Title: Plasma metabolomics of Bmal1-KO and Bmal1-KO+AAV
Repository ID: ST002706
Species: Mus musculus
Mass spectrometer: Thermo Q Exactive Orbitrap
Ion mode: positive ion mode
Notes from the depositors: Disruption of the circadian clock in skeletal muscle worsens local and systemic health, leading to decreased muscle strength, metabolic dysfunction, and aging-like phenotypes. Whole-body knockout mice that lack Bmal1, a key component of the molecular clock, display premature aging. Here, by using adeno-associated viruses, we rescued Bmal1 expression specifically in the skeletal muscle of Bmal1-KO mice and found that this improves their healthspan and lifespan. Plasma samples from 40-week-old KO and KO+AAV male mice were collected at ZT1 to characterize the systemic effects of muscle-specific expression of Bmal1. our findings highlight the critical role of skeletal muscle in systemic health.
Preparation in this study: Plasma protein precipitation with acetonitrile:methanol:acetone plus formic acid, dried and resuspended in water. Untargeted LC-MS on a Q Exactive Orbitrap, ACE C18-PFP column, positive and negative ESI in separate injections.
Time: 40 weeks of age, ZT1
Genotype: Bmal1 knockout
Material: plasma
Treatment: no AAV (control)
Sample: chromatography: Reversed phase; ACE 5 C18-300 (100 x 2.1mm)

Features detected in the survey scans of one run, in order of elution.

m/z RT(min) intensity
478.333 13.73 1.5e5
297.646 13.73 1.4e5
276.651 13.73 5.1e5
297.667 13.73 1.1e5
995.681 13.73 1.1e5
525.299 13.73 9.2e4
507.321 13.74 2.1e5
317.660 13.74 1.1e5
534.351 13.74 1.0e5
515.310 13.74 5.3e5
184.073 13.74 2.5e5
524.298 13.74 1.5e5
81.521 13.74 1.2e5
316.659 13.74 9.0e4
288.159 13.74 8.1e5
181.158 13.74 3.7e5
297.165 13.74 3.2e5
290.176 13.74 1.3e5
295.644 13.74 1.1e5
763.483 13.74 1.0e5
522.796 13.74 9.6e4
399.249 13.75 8.0e5
296.145 13.75 7.2e5
267.646 13.75 7.0e5
289.176 13.75 5.0e5
523.298 13.75 2.6e5
280.171 13.75 1.8e5
277.154 13.75 1.3e5
288.661 13.75 2.4e5
81.521 13.76 1.1e5
300.683 13.76 1.7e5
479.333 13.76 1.1e5
762.974 13.76 1.1e5
306.151 13.77 1.1e5
975.636 13.77 1.9e5
280.654 13.78 8.6e4
481.311 13.79 6.1e5
247.226 13.79 8.7e4
89.507 13.80 1.1e5
90.526 13.80 5.0e5
81.521 13.80 1.4e5
84.064 13.81 2.4e5
253.179 13.82 1.4e5
765.984 13.82 1.2e5
534.295 13.83 3.6e5
586.308 13.83 1.4e5
299.257 13.83 1.0e5
167.012 13.84 2.3e5
99.531 13.84 4.6e5
81.521 13.84 1.5e5
95.044 13.84 1.0e5
89.507 13.85 1.3e5
151.035 13.86 1.2e5
240.231 13.86 1.1e5
540.364 13.86 6.2e5
140.068 13.87 4.6e5
81.521 13.87 1.2e5
562.347 13.87 1.2e5
596.371 13.87 8.8e4
530.322 13.87 8.8e4
119.090 13.88 1.5e5
195.174 13.88 9.7e4
239.163 13.88 3.7e5
281.247 13.90 2.7e5
263.236 13.90 1.1e5
279.231 13.91 1.2e5
255.231 13.91 1.7e5
279.101 13.92 2.6e5
541.328 13.93 1.4e5
549.312 13.93 1.1e5
522.041 13.93 1.0e5
280.654 13.93 7.9e5
288.640 13.93 5.4e5
289.659 13.94 1.9e5
81.521 13.94 1.6e5
84.064 13.94 2.5e5
302.184 13.94 1.2e5
301.167 13.94 8.7e4
805.008 13.94 9.8e4
289.641 13.96 1.6e5
81.521 13.97 1.0e5
561.312 13.97 9.7e4
560.310 13.98 3.0e5
612.322 13.98 1.1e5
327.231 13.99 1.6e5
211.169 14.00 1.1e5
572.369 14.00 5.0e5
594.351 14.01 8.8e4
504.341 14.02 1.5e5
506.322 14.03 1.1e5
389.110 14.04 1.8e5
411.092 14.04 1.5e5
371.100 14.04 1.2e5
548.370 14.05 2.8e5
303.231 14.06 7.1e5
151.075 14.06 5.9e5
266.210 14.06 1.4e5
259.109 14.06 1.4e5
284.161 14.06 1.5e5
252.195 14.06 1.3e5
125.986 14.06 1.3e5
209.153 14.06 2.0e5
258.242 14.07 9.5e4
241.215 14.07 1.6e5
156.042 14.08 1.7e5
82.538 14.08 2.0e5
468.307 14.10 8.6e4
600.466 14.10 2.0e5
305.267 14.10 9.0e4
237.184 14.11 1.2e5
556.440 14.15 4.1e5
81.521 14.16 1.5e5
122.547 14.17 2.3e5
102.536 14.17 1.2e5
508.375 14.20 5.2e5
570.351 14.20 4.2e5
372.310 14.20 1.4e5
327.077 14.20 1.3e5
512.414 14.23 6.7e5
249.184 14.26 2.2e5
81.521 14.26 1.2e5
283.224 14.27 1.1e5
261.242 14.27 1.6e5
295.226 14.27 9.4e4
468.388 14.29 8.3e5
532.336 14.30 4.7e5
221.117 14.33 4.7e5
277.179 14.33 1.6e5
203.106 14.33 9.1e4
299.161 14.33 8.9e4
242.283 14.33 9.7e4
213.184 14.36 4.6e5
195.174 14.36 1.4e5
81.521 14.36 1.2e5
429.318 14.36 1.2e5
407.335 14.36 1.0e5
259.190 14.39 1.5e5
185.117 14.39 9.4e4
297.241 14.40 1.3e5
163.075 14.42 1.1e5
261.242 14.43 1.1e5
380.336 14.44 8.0e5
219.174 14.44 7.0e5
482.323 14.44 3.4e5
363.309 14.44 2.7e5
195.122 14.44 1.9e5
536.370 14.44 1.6e5
398.325 14.45 1.1e5
281.258 14.45 9.2e4
269.246 14.47 1.6e5
89.507 14.49 2.7e5
336.310 14.51 3.7e5
151.096 14.51 3.4e5
279.231 14.52 9.0e4
283.262 14.58 1.2e5
227.200 14.60 5.0e5
255.231 14.61 1.1e5
614.482 14.62 1.2e5
297.241 14.63 1.4e5
107.070 14.63 1.2e5
504.305 14.64 1.8e5
353.267 14.65 1.5e5
277.179 14.65 1.6e5
273.184 14.65 9.1e4
570.456 14.68 3.1e5
184.073 14.68 1.1e5
548.359 14.69 8.5e4
310.161 14.69 2.6e5
547.355 14.71 4.9e5
319.283 14.71 1.8e5
562.325 14.71 1.4e5
804.550 14.71 2.7e5
830.565 14.71 8.9e4
163.075 14.72 6.1e5
365.135 14.72 2.3e5
360.180 14.72 1.4e5
343.153 14.72 3.8e5
330.336 14.72 3.5e5
508.339 14.73 1.3e5
448.341 14.74 1.2e5
526.430 14.75 6.7e5
89.507 14.77 4.2e5
99.014 14.77 1.1e5
353.267 14.79 1.6e5
550.385 14.80 3.5e5
788.605 14.80 1.1e5
854.565 14.80 9.6e4
156.042 14.80 1.5e5
807.571 14.80 1.4e5
206.166 14.81 1.1e5
223.096 14.81 1.1e5
808.583 14.81 8.6e5
787.602 14.81 3.5e5
732.551 14.81 3.1e5
759.571 14.81 8.8e4
228.195 14.82 9.8e4
483.407 14.83 3.7e5
165.091 14.83 1.8e5
91.054 14.83 2.1e5
190.049 14.83 1.3e5
90.507 14.83 1.1e5
132.531 14.83 9.3e4
89.507 14.83 4.1e5
335.124 14.83 1.7e5
301.140 14.84 4.7e5
424.340 14.85 4.3e5
336.326 14.85 1.4e5
465.377 14.85 9.1e4
275.257 14.86 2.9e5
548.356 14.86 2.0e5
551.829 14.87 3.1e5
468.344 14.87 1.9e5
380.337 14.87 1.1e5
528.379 14.87 9.4e4
289.647 14.87 1.8e5
303.192 14.87 1.6e5
309.163 14.87 1.3e5
281.661 14.88 1.6e5
290.667 14.88 9.8e4
320.167 14.88 2.0e5
330.674 14.89 2.3e5
552.330 14.89 2.1e5
302.175 14.89 1.6e5
310.662 14.89 6.3e5
84.064 14.89 2.2e5
421.350 14.89 1.7e5
239.148 14.89 1.2e5
332.673 14.89 8.6e4
813.008 14.89 9.8e4
553.329 14.89 9.4e4
543.343 14.90 9.7e4
506.360 14.90 9.0e4
551.330 14.90 4.7e5
331.675 14.90 2.0e5
309.664 14.90 1.1e5
90.507 14.90 9.4e4
89.507 14.92 4.1e5
443.334 14.93 2.2e5
808.028 14.93 1.1e5
562.325 14.93 2.8e5
463.130 14.94 2.0e5
480.156 14.94 1.2e5
90.507 14.94 1.1e5
445.118 14.95 1.7e5
329.268 14.95 1.5e5
336.309 14.96 1.2e5
89.507 14.96 4.1e5
304.299 14.96 9.3e4
302.656 14.97 1.2e5
377.325 14.97 4.8e5
572.367 14.97 4.7e5
146.980 14.97 1.3e5
573.369 14.99 1.4e5
378.328 14.99 1.2e5
89.507 15.00 4.9e5
399.307 15.00 1.5e5
195.122 15.00 2.7e5
90.507 15.01 1.4e5
340.357 15.04 8.5e4
275.257 15.06 1.7e5
333.299 15.06 3.4e5
285.289 15.06 1.0e5
151.096 15.07 7.4e5
90.507 15.09 1.4e5
182.985 15.14 7.5e5
241.215 15.14 1.5e5
154.990 15.15 2.7e5
156.042 15.15 9.6e4
140.068 15.16 6.9e5
110.522 15.16 4.8e5
109.023 15.16 3.5e5
97.515 15.16 1.5e5
99.512 15.16 2.6e5
113.964 15.16 1.4e5
99.014 15.16 1.2e5
141.958 15.17 1.8e5
304.247 15.17 1.6e5
403.231 15.17 1.4e5
287.221 15.17 1.3e5
111.117 15.17 6.0e5
417.335 15.18 1.6e5
311.255 15.18 1.5e5
89.060 15.18 9.2e4
107.070 15.19 3.0e5
289.273 15.19 1.7e5
89.507 15.19 4.5e5
306.299 15.19 1.4e5
90.507 15.22 1.4e5
144.982 15.22 2.7e5
576.401 15.23 9.2e4
205.105 15.24 2.3e5
100.510 15.24 9.5e4
245.226 15.25 2.3e5
226.618 15.25 8.8e4
225.618 15.25 3.4e5
300.289 15.27 1.2e5
540.446 15.27 1.6e5
90.507 15.29 1.3e5
89.507 15.29 4.1e5
280.263 15.29 1.1e5
510.390 15.31 1.5e5
89.507 15.31 4.3e5
90.507 15.34 1.2e5
496.419 15.35 3.2e5
90.507 15.37 1.4e5
326.304 15.40 8.7e4
246.131 15.41 1.0e5
225.618 15.41 2.7e5
337.273 15.42 5.4e5
205.105 15.42 2.3e5
245.226 15.42 1.6e5
377.265 15.42 8.8e4
452.393 15.44 6.3e5
651.440 15.44 8.6e4
303.231 15.44 3.3e5
650.437 15.47 2.3e5
228.231 15.48 1.0e5
98.014 15.49 1.5e5
352.320 15.50 2.6e5
408.367 15.52 8.6e5
195.122 15.52 1.7e5
391.340 15.52 2.3e5
560.367 15.52 1.8e5
703.573 15.57 5.0e5
333.150 15.57 2.3e5
756.551 15.57 1.4e5
830.565 15.57 1.3e5
725.555 15.57 1.1e5
335.150 15.58 9.6e4
251.046 15.60 1.8e5
343.284 15.61 4.1e5
704.576 15.61 2.1e5
255.231 15.61 1.1e5
151.096 15.62 4.2e5
347.314 15.62 1.9e5
364.341 15.63 6.5e5
369.298 15.63 9.4e4
701.557 15.64 2.6e5
343.786 15.65 1.7e5
90.507 15.65 1.3e5
342.277 15.66 1.9e5
371.314 15.68 6.8e5
393.296 15.68 1.5e5
388.341 15.69 1.4e5
89.507 15.69 3.1e5
342.778 15.69 8.8e4
90.507 15.71 1.4e5
89.507 15.73 3.0e5
303.231 15.73 9.7e4
400.341 15.74 5.3e5
401.344 15.75 1.5e5
409.370 15.75 1.4e5
90.507 15.75 1.2e5
107.070 15.76 1.7e5
554.174 15.78 2.8e5
371.100 15.78 1.6e5
365.344 15.78 1.0e5
90.507 15.82 1.2e5
90.507 15.83 1.5e5
383.165 15.84 1.6e5
786.596 15.85 8.1e5
373.210 15.85 1.4e5
391.340 15.85 1.1e5
311.236 15.85 1.1e5
235.205 15.86 1.1e5
364.341 15.87 4.4e5
90.507 15.89 1.3e5
270.278 15.90 1.3e5
426.356 15.92 4.9e5
108.518 15.92 1.0e5
407.248 15.93 1.2e5
90.507 15.94 1.4e5
331.283 15.94 2.4e5
313.272 15.94 1.3e5
406.747 15.94 2.3e5
407.748 15.94 1.1e5
347.314 15.96 1.2e5
848.536 15.99 9.3e4
89.507 15.99 2.4e5
90.507 15.99 1.3e5
90.507 16.03 1.4e5
200.164 16.04 1.5e5
255.231 16.05 1.5e5
89.507 16.07 2.4e5
90.507 16.07 1.4e5
339.288 16.08 4.8e5
265.252 16.08 1.6e5
359.165 16.09 1.4e5
256.263 16.09 3.0e5
90.507 16.09 1.1e5
287.236 16.09 1.8e5
349.210 16.09 1.0e5
90.507 16.11 1.3e5
337.234 16.13 1.3e5
90.507 16.14 1.3e5
332.278 16.14 3.2e5
354.335 16.15 3.3e5
336.325 16.16 9.1e4
90.507 16.17 1.4e5
282.278 16.19 5.9e5
